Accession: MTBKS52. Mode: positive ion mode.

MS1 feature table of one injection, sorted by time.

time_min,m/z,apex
11.61,145.929,8.8e0
11.62,635.210,2.9e1
11.62,165.991,1.2e1
11.62,140.957,7.1e0
11.63,184.987,3.1e1
11.64,480.306,3.2e1
11.64,497.321,2.1e1
11.64,240.104,1.0e1
11.64,461.281,9.6e0
11.64,336.270,3.3e1
11.65,306.286,7.1e0
11.67,184.991,3.3e1
11.67,532.366,3.1e1
11.67,309.227,9.5e0
11.67,101.010,7.1e0
11.68,507.278,5.3e1
11.68,112.517,1.5e1
11.68,632.219,1.4e1
11.69,130.970,3.0e1
11.69,243.218,1.6e1
11.69,454.297,3.2e1
11.69,111.522,2.6e1
11.69,635.218,2.4e1
11.69,569.236,1.9e1
11.69,288.629,1.4e1
11.70,639.197,7.5e0
11.71,633.214,1.7e1
11.71,154.967,1.5e1
11.71,472.259,1.2e1
11.71,156.986,1.1e1
11.71,544.288,8.1e0
11.72,139.991,4.3e1
11.72,143.960,2.8e1
11.72,490.280,1.7e1
11.73,141.962,5.3e1
11.73,142.995,8.9e0
11.74,241.893,3.2e1
11.74,169.983,1.5e1
11.74,407.190,1.2e1
11.75,497.341,4.6e1
11.75,338.286,2.1e1
11.75,100.012,1.1e1
11.75,113.967,5.1e1
11.75,415.233,2.1e1
11.75,243.212,1.7e1
11.75,101.074,1.2e1
11.75,355.284,7.1e0
11.76,128.954,2.9e1
11.76,490.264,1.6e1
11.76,581.279,1.0e1
11.77,141.000,1.7e1
11.78,115.965,2.4e1
11.78,112.519,2.2e1
11.80,523.292,4.3e1
11.80,165.994,1.7e1
11.80,277.214,1.2e1
11.81,242.891,8.1e0
11.82,507.282,3.0e1
11.82,126.960,7.2e0
11.83,143.959,2.9e1
11.83,112.515,2.0e1
11.83,169.978,1.1e1
11.84,489.148,1.0e1
11.84,158.008,9.5e0
11.84,542.425,9.1e0
11.85,337.283,4.8e1
11.85,184.985,4.5e1
11.85,471.259,2.3e1
11.85,616.474,1.5e1
11.85,145.954,1.3e1
11.86,113.016,2.0e1
11.86,598.322,9.1e0
11.86,110.518,9.1e0
11.86,572.445,3.3e1
11.86,143.964,2.9e1
11.86,111.982,1.5e1
11.86,499.414,8.1e0
11.87,112.963,1.4e1
11.87,511.401,1.2e1
11.89,269.200,1.2e1
11.89,556.440,8.1e0
11.90,100.511,3.9e1
11.90,182.975,3.3e1
11.90,117.965,1.0e1
11.90,137.965,9.3e0
11.91,489.268,4.6e1
11.91,467.366,3.1e1
11.91,529.423,2.1e1
11.91,423.341,5.6e1
11.91,446.333,2.3e1
11.92,523.291,2.9e1
11.92,490.277,1.8e1
11.92,101.075,1.1e1
11.92,242.892,9.1e0
11.92,101.508,8.5e0
11.92,472.249,7.1e0
11.93,313.247,4.9e1
11.93,402.303,4.5e1
11.93,258.892,1.5e1
11.93,137.976,1.4e1
11.93,581.301,1.0e1
11.93,672.416,9.1e0
11.93,102.097,7.1e0
11.94,291.259,4.6e1
11.94,112.519,2.0e1
11.95,498.396,3.7e1
11.95,111.523,3.6e1
11.95,165.984,1.9e1
11.95,142.958,7.3e0
11.96,424.363,5.1e1
11.96,352.309,2.4e1
11.97,503.357,1.0e1
11.97,144.988,1.0e1
11.98,182.976,4.1e1
11.98,489.268,4.0e1
11.98,100.012,1.3e1
11.99,459.335,2.8e1
12.00,577.377,9.4e0
12.00,101.010,8.1e0
12.01,140.997,3.3e1
12.02,393.325,3.0e1
12.02,508.282,1.1e1
12.02,402.298,2.8e1
12.02,243.893,2.2e1
12.03,468.398,2.2e1
12.03,142.991,1.1e1
12.05,240.100,9.1e0
12.06,371.287,3.8e1
12.06,291.257,3.3e1
12.06,111.982,1.6e1
12.06,928.582,7.1e0
12.07,528.411,3.6e1
12.07,256.918,1.1e1
12.08,399.250,1.5e1
12.08,355.296,7.1e0
12.08,165.988,1.7e1
12.08,416.311,1.5e1
12.08,356.167,9.5e0
12.09,184.988,4.9e1
12.09,186.970,4.9e1
12.09,241.889,2.9e1
12.09,459.339,2.7e1
12.09,472.237,7.1e0
12.10,113.018,2.9e1
12.10,598.283,1.7e1
12.10,381.344,1.5e1
12.10,577.397,1.2e1
12.10,125.969,1.2e1
12.10,112.959,1.1e1
12.11,100.512,3.8e1
12.11,512.413,1.0e1
12.11,314.039,1.0e1
12.12,352.316,1.6e1
12.12,163.986,8.1e0
12.13,424.361,3.8e1
12.13,595.254,1.0e1
12.13,415.235,2.6e1
12.13,141.001,2.0e1
12.14,493.325,1.6e1
12.14,158.006,9.1e0
12.14,110.521,8.1e0
12.15,468.382,2.0e1
12.16,336.291,5.1e1
12.16,130.969,1.8e1
12.16,485.391,1.7e1
12.17,349.305,4.1e1
12.17,327.255,1.6e1
12.17,480.317,1.3e1
12.17,159.976,7.5e0
12.19,433.249,4.2e1
12.19,467.371,1.2e1
12.19,100.014,1.1e1
12.19,213.901,8.1e0
12.19,101.015,7.1e0
12.20,241.892,3.5e1
12.20,372.282,1.1e1
12.21,396.339,3.9e1
12.21,128.957,2.7e1
12.22,410.351,4.3e1
12.22,144.984,1.2e1
12.23,349.301,3.7e1
12.23,143.964,3.4e1
12.23,424.373,2.8e1
12.23,223.988,1.8e1
12.23,101.509,1.0e1
12.23,178.998,7.1e0
12.24,145.956,1.7e1
12.24,597.312,3.0e1
12.24,112.521,2.7e1
12.24,524.352,9.1e0
12.25,243.895,2.8e1
12.25,140.998,2.8e1
12.25,140.953,1.5e1
12.26,241.890,2.8e1
12.26,223.995,2.0e1
12.26,124.960,7.1e0
12.27,184.987,4.3e1
12.27,142.992,1.7e1
12.28,130.967,1.8e1
12.28,125.966,1.4e1
12.29,579.300,4.7e1
12.30,433.242,3.0e1
12.30,424.363,1.2e1
12.30,117.970,1.1e1
12.30,369.167,7.1e0
12.31,183.970,1.2e1
12.33,184.992,4.9e1
12.34,524.331,8.1e0
12.35,130.970,1.8e1
12.38,112.523,2.6e1
12.38,415.312,2.0e1
12.38,481.332,1.2e1
12.38,158.001,9.1e0
12.38,213.890,7.1e0
12.39,480.321,5.6e1
12.40,137.968,1.2e1
12.40,110.519,1.0e1
12.40,416.219,8.1e0
12.41,489.161,1.1e1
12.42,433.237,2.5e1
12.42,154.971,2.3e1
12.42,410.351,1.0e1
12.42,557.438,8.6e0
12.42,459.335,7.1e0
12.43,557.457,7.1e0
12.44,128.956,2.5e1
12.45,468.393,1.3e1
12.45,600.462,1.1e1
12.45,288.640,8.1e0
12.47,143.966,3.9e1
12.47,125.971,1.5e1
12.48,480.325,3.5e1
12.48,128.952,3.0e1
12.48,115.964,2.2e1
12.48,556.454,2.0e1
12.50,149.027,2.0e1
12.50,526.429,9.1e0
12.51,130.970,2.0e1
12.51,169.981,7.1e0
12.52,149.026,3.2e1
12.52,111.979,1.0e1
12.53,241.885,3.0e1
12.53,154.972,3.0e1
12.53,112.519,2.8e1
12.54,142.996,1.5e1
12.54,126.976,1.2e1
12.55,144.992,1.2e1
12.55,101.507,9.1e0
12.55,371.290,9.1e0
12.56,145.960,2.0e1
12.56,101.073,1.5e1
12.56,167.990,7.1e0
12.57,100.019,1.2e1
12.57,114.019,7.1e0
12.57,154.993,1.9e1
12.57,482.422,1.2e1
12.58,498.290,1.1e1
12.58,205.084,7.1e0
12.60,468.402,3.0e1
12.60,451.374,2.3e1
12.60,223.996,2.2e1
12.61,141.003,2.3e1
12.61,424.375,1.3e1
12.61,101.510,9.1e0
12.62,140.955,2.0e1
12.62,385.305,1.7e1
12.62,101.011,9.1e0
12.62,158.006,8.5e0
12.63,313.901,7.4e0
12.63,184.988,5.4e1
12.63,523.373,5.2e1
12.63,469.402,9.1e0
12.63,286.909,7.1e0
12.64,512.428,3.6e1
12.64,335.261,2.5e1
12.64,117.961,1.3e1
12.65,128.955,2.0e1
12.65,556.452,1.8e1
12.65,561.405,1.4e1
12.65,213.894,8.3e0
12.67,165.988,2.8e1
12.67,149.024,2.0e1
12.68,565.218,1.9e1
12.68,145.956,1.9e1
12.68,114.977,1.0e1
12.68,563.219,1.6e1
12.70,143.962,4.3e1
12.70,241.885,2.8e1
12.70,510.309,1.3e1
12.70,110.524,8.1e0
12.71,154.981,2.8e1
12.71,100.013,2.1e1
12.71,169.977,9.1e0
12.72,468.400,3.6e1
12.72,223.994,2.9e1
12.72,512.418,2.9e1
12.73,335.263,2.4e1
12.73,130.971,1.6e1
12.74,110.020,4.7e1
12.74,473.346,4.4e1
12.74,491.284,2.2e1
12.74,363.314,1.7e1
12.75,489.281,1.6e1
12.76,112.517,2.3e1
12.76,556.444,1.5e1
12.77,407.336,2.2e1
12.77,563.212,1.4e1
12.78,509.303,3.7e1
12.78,100.015,1.7e1
12.78,169.980,1.0e1
12.78,101.078,9.1e0
12.79,241.890,3.9e1
12.79,128.955,1.9e1
12.79,531.283,1.7e1
12.79,167.986,8.1e0
12.79,112.521,2.6e1
12.79,517.376,1.2e1
12.80,548.363,9.1e0
12.81,184.991,5.5e1
12.81,101.071,1.3e1
12.81,112.962,8.1e0
12.81,196.002,7.1e0
12.82,144.983,1.4e1
12.82,386.309,1.2e1
12.83,424.360,2.1e1
12.83,140.959,2.0e1
12.83,489.268,1.7e1
12.84,115.966,2.7e1
12.84,430.329,1.7e1
12.84,117.960,8.3e0
12.84,272.880,7.1e0
12.84,284.925,1.5e1
12.85,143.961,4.1e1
12.85,509.291,3.7e1
12.86,385.302,4.2e1
12.86,407.344,1.9e1
12.86,130.972,1.7e1
12.86,274.903,7.1e0
12.86,110.521,7.1e0
12.87,186.970,5.1e1
12.87,509.297,3.4e1
12.87,117.964,1.2e1
12.88,158.966,5.1e1
12.90,223.989,3.0e1
12.90,125.970,1.5e1
12.90,622.362,1.2e1
12.90,113.018,2.7e1
12.91,101.509,1.2e1
12.91,614.509,7.1e0
12.92,143.965,5.1e1
12.92,465.223,3.1e1
12.92,659.390,2.2e1
12.93,711.471,3.5e1
12.93,614.490,7.1e0
12.94,465.230,2.9e1
12.94,532.415,2.0e1
12.94,149.028,7.1e0
12.95,468.393,1.4e1
12.95,895.510,1.2e1
12.95,550.426,1.1e1
12.95,178.998,1.1e1
12.95,526.419,9.1e0
12.95,243.882,2.7e1
12.95,158.009,1.1e1
12.96,531.280,1.2e1
12.96,313.910,1.1e1
12.96,101.009,9.7e0
12.96,124.961,8.1e0
12.97,112.519,2.7e1
12.97,165.991,2.1e1
12.98,138.979,1.2e1
12.99,341.269,1.7e1
12.99,128.958,1.7e1
12.99,117.959,9.1e0
13.00,158.969,4.2e1
13.00,100.013,1.7e1
13.00,101.073,1.3e1
13.01,693.461,1.8e1
13.01,874.519,1.6e1
13.01,433.248,1.0e1
13.01,588.369,1.3e1
13.01,130.966,1.2e1
13.02,711.476,4.9e1
13.03,659.378,2.3e1
13.03,313.910,1.1e1
13.03,142.973,1.0e1
13.03,812.463,8.1e0
13.04,186.976,4.4e1
13.04,895.516,2.3e1
13.04,436.271,1.4e1
13.05,263.240,3.5e1
13.05,466.230,2.7e1
13.05,488.178,1.6e1
13.06,549.418,4.0e1
13.06,435.263,4.9e1
13.06,110.020,3.5e1
13.06,140.959,1.7e1
13.06,466.724,9.2e0
13.06,553.432,9.1e0
13.08,465.230,5.1e1
